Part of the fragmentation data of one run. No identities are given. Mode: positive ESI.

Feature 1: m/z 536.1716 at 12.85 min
281.110; 0.24
479.237; 0.02
503.099; 0.39
517.274; 0.04
519.118; 1.00
520.053; 0.05
527.838; 0.04

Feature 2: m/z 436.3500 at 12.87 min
322.970; 0.04
324.970; 0.04
373.294; 0.03
378.431; 0.03
391.293; 1.00
392.194; 0.03
394.705; 0.03
417.206; 0.03
418.328; 0.16
419.339; 0.12

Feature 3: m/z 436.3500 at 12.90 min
323.893; 0.03
325.004; 0.06
377.091; 0.05
378.078; 0.03
379.034; 0.03
391.265; 1.00
418.289; 0.15
419.428; 0.13
420.336; 0.04
428.031; 0.07

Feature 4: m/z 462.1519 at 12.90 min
109.042; 0.04
165.032; 0.16
166.036; 0.06
297.129; 0.04
298.131; 0.04
353.191; 0.16
354.195; 1.00
405.164; 0.11
406.166; 0.36
445.273; 0.06

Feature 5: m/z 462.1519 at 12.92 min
353.195; 0.24
354.161; 1.00
405.237; 0.26
406.165; 0.99
417.338; 0.10
430.272; 0.06
433.151; 0.06
444.264; 0.33
445.217; 0.69
454.167; 0.06

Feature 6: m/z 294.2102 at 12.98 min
170.052; 0.09
210.148; 0.02
221.057; 0.56
259.256; 0.06
276.189; 0.23
277.142; 1.00

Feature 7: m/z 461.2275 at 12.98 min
109.042; 0.02
165.033; 0.08
175.090; 0.01
241.065; 0.03
297.128; 0.04
353.191; 0.44
405.163; 0.16
461.226; 1.00

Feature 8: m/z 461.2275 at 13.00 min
297.122; 0.03
349.189; 0.02
353.197; 0.92
354.132; 0.02
405.187; 1.00
443.460; 0.02

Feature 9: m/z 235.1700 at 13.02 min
135.117; 0.11
151.091; 0.04
156.875; 0.06
163.143; 0.06
179.159; 0.16
192.990; 0.44
193.948; 0.05
203.110; 0.04
207.094; 0.09
217.193; 1.00

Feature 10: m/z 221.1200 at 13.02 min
137.061; 0.02
142.998; 0.04
165.056; 0.46
179.109; 0.36
193.124; 0.03
203.109; 0.03
221.120; 1.00

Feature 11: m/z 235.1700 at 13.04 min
133.128; 0.04
135.173; 0.05
151.181; 0.04
165.216; 0.05
175.210; 0.08
179.166; 0.19
191.140; 0.06
193.044; 0.47
207.234; 0.06
217.180; 1.00

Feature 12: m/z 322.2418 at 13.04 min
101.049; 0.11
174.090; 0.11
214.076; 0.20
226.945; 0.13
290.214; 0.12
304.027; 1.00
304.165; 0.11
304.266; 0.28
322.242; 0.21

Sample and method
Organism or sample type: Mus musculus
Acquired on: LTQ Orbitrap Velos
Preparation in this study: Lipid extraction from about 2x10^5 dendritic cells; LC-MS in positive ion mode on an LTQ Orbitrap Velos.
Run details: treatment: West Nile virus wild type (WNV-NY); material: dendritic cells; time: 8 h; method: lipidomics, positive mode, LTQ Orbitrap Velos
Title: Mouse dendritic cell lipidome response to wild-type West Nile virus (WNV-NY)
